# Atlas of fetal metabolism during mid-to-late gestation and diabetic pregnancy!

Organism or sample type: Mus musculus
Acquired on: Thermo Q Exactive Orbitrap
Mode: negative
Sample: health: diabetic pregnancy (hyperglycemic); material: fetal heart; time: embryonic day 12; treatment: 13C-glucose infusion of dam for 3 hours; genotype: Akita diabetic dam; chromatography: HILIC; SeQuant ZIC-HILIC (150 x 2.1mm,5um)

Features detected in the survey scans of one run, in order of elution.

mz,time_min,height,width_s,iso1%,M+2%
264.109,4.65,1.9e5,35,12,-
92.024,4.65,1.6e5,16,-,-
92.044,4.65,1.6e5,9,-,-
89.035,4.65,1.2e5,22,-,-
144.974,4.65,8.3e4,57,-,-
220.118,4.65,4.2e4,35,-,-
92.046,4.65,4.0e4,16,-,-
184.097,4.65,3.9e4,38,-,-
286.091,4.65,3.6e4,22,-,-
308.073,4.65,3.4e4,25,-,-
173.983,4.65,3.2e4,29,-,-
96.983,4.65,3.0e4,157,-,-
231.067,4.65,2.8e4,16,-,-
166.025,4.65,2.7e4,13,-,-
168.057,4.65,2.6e4,134,-,-
166.078,4.65,2.6e4,54,-,-
291.040,4.65,2.6e4,25,-,-
363.090,4.65,2.4e4,19,-,-
143.011,4.65,1.9e4,51,-,-
306.058,4.70,2.8e5,19,15,-
89.046,4.70,1.2e5,22,-,-
281.099,4.70,9.6e4,16,-,-
130.091,4.70,3.9e4,25,-,-
149.044,4.70,3.1e4,16,-,-
444.198,4.75,4.0e4,35,-,-
267.083,4.75,2.2e4,16,-,-
187.084,4.75,2.0e4,28,-,-
221.066,4.75,1.8e4,22,-,-
280.078,4.80,1.6e5,22,22,13
176.055,4.80,1.6e5,28,13,-
220.092,4.80,1.5e5,29,-,-
328.099,4.80,1.1e5,16,-,-
136.006,4.80,7.9e4,31,-,-
251.032,4.80,7.9e4,32,-,-
236.979,4.80,7.0e4,22,-,-
300.120,4.80,5.3e4,31,-,-
196.072,4.80,3.8e4,25,-,-
283.088,4.80,3.7e4,19,-,-
265.104,4.80,3.5e4,16,-,-
205.082,4.80,3.1e4,16,-,-
231.098,4.80,2.8e4,28,-,-
208.072,4.80,2.6e4,28,-,-
357.938,4.80,2.5e4,22,-,-
349.085,4.80,2.5e4,13,-,-
162.939,4.80,2.4e4,16,-,-
148.969,4.80,2.0e4,19,-,-
141.091,4.80,1.6e4,31,-,-
275.071,4.80,1.5e4,22,-,-
152.009,4.86,2.4e5,25,-,-
179.066,4.86,1.0e5,22,-,-
296.073,4.86,6.0e4,25,-,-
339.927,4.86,5.3e4,25,-,-
123.987,4.86,4.5e4,25,-,-
130.125,4.86,2.8e4,38,-,-
200.002,4.86,2.5e4,137,-,-
134.081,4.86,2.3e4,25,-,-
185.154,4.86,2.2e4,89,-,-
209.948,4.86,2.1e4,13,-,-
214.071,4.86,1.9e4,51,-,-
330.069,4.86,1.7e4,22,-,-
310.096,4.86,1.7e4,31,-,-
163.014,4.86,1.5e4,25,-,-
239.987,4.91,6.4e4,28,-,-
101.980,4.91,5.4e4,28,-,-
151.025,4.91,4.9e4,25,-,-
113.025,4.91,4.5e4,25,-,-
215.987,4.91,3.2e4,22,-,-
239.052,4.91,1.9e4,13,-,-
266.089,4.91,1.9e4,22,-,-
341.120,4.91,1.6e4,16,-,-
290.124,4.91,1.6e4,22,-,-
267.073,4.96,2.5e5,32,16,6
201.112,4.96,2.1e5,38,12,-
112.014,4.96,1.7e5,25,-,-
112.022,4.96,1.3e5,28,-,-
157.015,4.96,1.3e5,32,-,-
250.067,4.96,5.3e4,22,-,-
158.019,4.96,4.7e4,25,-,-
278.124,4.96,3.4e4,28,-,-
100.052,4.96,3.3e4,35,-,-
247.093,4.96,1.4e4,19,-,-
162.076,4.96,1.4e4,16,-,-
187.071,5.02,2.0e5,29,9,-
131.009,5.02,1.1e5,29,-,-
253.050,5.02,3.5e4,29,-,-
233.021,5.02,3.5e4,22,-,-
165.029,5.02,2.5e4,26,-,-
150.016,5.02,2.3e4,31,-,-
237.950,5.02,1.9e4,28,-,-
156.029,5.02,1.9e4,22,-,-
180.002,5.02,1.6e4,16,-,-
127.050,5.02,1.6e4,19,-,-
248.114,5.02,1.4e4,12,-,-
176.092,5.02,1.2e4,22,-,-
390.134,5.07,2.4e5,32,17,8
235.953,5.07,2.2e5,38,-,-
95.024,5.07,1.7e5,29,-,-
126.018,5.07,1.5e5,26,-,-
317.100,5.07,8.9e4,32,-,-
209.041,5.07,8.0e4,22,-,-
266.063,5.07,4.8e4,22,-,-
283.133,5.07,3.8e4,35,-,-
223.992,5.07,3.5e4,19,-,-
236.953,5.07,2.6e4,28,-,-
188.036,5.07,2.6e4,22,-,-
200.075,5.07,2.1e4,16,-,-
249.109,5.07,1.7e4,12,-,-
203.092,5.07,1.6e4,19,-,-
185.092,5.07,1.5e4,25,-,-
268.059,5.07,1.4e4,19,-,-
171.019,5.07,1.3e4,22,-,-
231.023,5.12,1.0e5,19,-,-
320.161,5.12,6.7e4,19,-,-
288.060,5.12,6.0e4,16,-,-
168.027,5.12,4.5e4,19,-,-
274.080,5.12,4.3e4,44,-,-
435.097,5.12,3.3e4,67,-,-
132.102,5.12,2.6e4,26,-,-
241.038,5.12,1.9e4,19,-,-
418.182,5.12,1.6e4,32,-,-
418.129,5.12,1.5e4,13,-,-
155.107,5.12,1.4e4,41,-,-
275.935,5.12,1.4e4,16,-,-
119.034,5.17,2.2e5,60,-,-
225.064,5.17,1.5e5,19,17,-
182.956,5.17,1.0e5,156,-,-
182.956,5.17,9.4e4,48,-,-
414.170,5.17,8.0e4,19,-,-
192.033,5.17,7.4e4,44,-,-
195.044,5.17,5.9e4,19,-,-
74.023,5.17,5.6e4,32,-,-
285.094,5.17,5.5e4,29,-,-
283.078,5.17,5.4e4,13,-,-
357.134,5.17,3.3e4,22,-,-
233.066,5.17,3.1e4,22,-,-
313.931,5.17,2.9e4,32,-,-
108.011,5.17,2.4e4,22,-,-
328.975,5.17,2.4e4,25,-,-
154.050,5.17,2.3e4,25,-,-
104.034,5.17,2.3e4,19,-,-
166.046,5.17,2.3e4,32,-,-
476.170,5.17,2.2e4,22,-,-
134.027,5.17,2.1e4,22,-,-
100.039,5.17,2.0e4,38,-,-
272.019,5.17,1.8e4,16,-,-
237.055,5.17,1.5e4,26,-,-
126.904,5.22,2.1e5,22,-,-
189.040,5.22,1.7e5,19,-,-
203.067,5.22,1.2e5,25,-,-
254.015,5.22,6.3e4,13,-,-
136.039,5.22,5.5e4,28,-,-
320.011,5.22,5.4e4,13,-,-
182.012,5.22,4.1e4,26,-,-
179.020,5.22,3.9e4,13,-,-
174.040,5.22,2.4e4,35,-,-
176.001,5.22,2.3e4,19,-,-
140.977,5.22,1.9e4,29,-,-
298.913,5.22,1.7e4,19,-,-
162.018,5.22,1.6e4,32,-,-
284.015,5.28,1.1e5,13,-,-
155.034,5.28,9.9e4,25,-,-
115.002,5.28,9.8e4,51,-,-
337.044,5.28,7.2e4,25,-,-
80.973,5.28,6.7e4,16,-,-
425.109,5.28,6.0e4,16,-,-
155.045,5.28,5.5e4,29,-,-
158.045,5.28,4.7e4,35,-,-
368.072,5.28,4.3e4,13,-,-
183.040,5.28,2.4e4,19,-,-
209.023,5.28,1.9e4,16,-,-
231.087,5.28,1.7e4,16,-,-
549.168,5.28,1.5e4,19,-,-
199.045,5.34,2.1e5,25,-,-
102.018,5.34,1.6e5,32,-,-
344.075,5.34,1.4e5,13,-,-
199.063,5.34,1.2e5,22,-,-
346.090,5.34,1.2e5,16,-,-
403.112,5.34,9.8e4,13,-,-
355.055,5.34,7.1e4,19,-,-
422.143,5.34,5.8e4,34,-,-
389.085,5.34,5.4e4,29,-,-
404.167,5.34,3.3e4,50,-,-
437.168,5.34,3.1e4,31,-,-
126.986,5.34,2.9e4,19,-,-
121.049,5.34,2.4e4,22,-,-
621.212,5.34,2.3e4,31,-,-
100.021,5.34,2.1e4,137,-,-
459.174,5.34,2.0e4,19,-,-
235.121,5.34,1.8e4,45,-,-
262.014,5.34,1.8e4,25,-,-
337.080,5.34,1.8e4,19,-,-
193.071,5.34,1.6e4,29,-,-
325.036,5.39,2.0e5,19,-,-
265.009,5.39,1.3e5,38,-,-
259.130,5.39,1.2e5,29,-,-
411.128,5.39,8.2e4,35,-,-
163.060,5.39,8.1e4,60,-,-
399.117,5.39,6.5e4,25,-,-
229.107,5.39,5.5e4,29,-,-
137.034,5.39,4.9e4,35,-,-
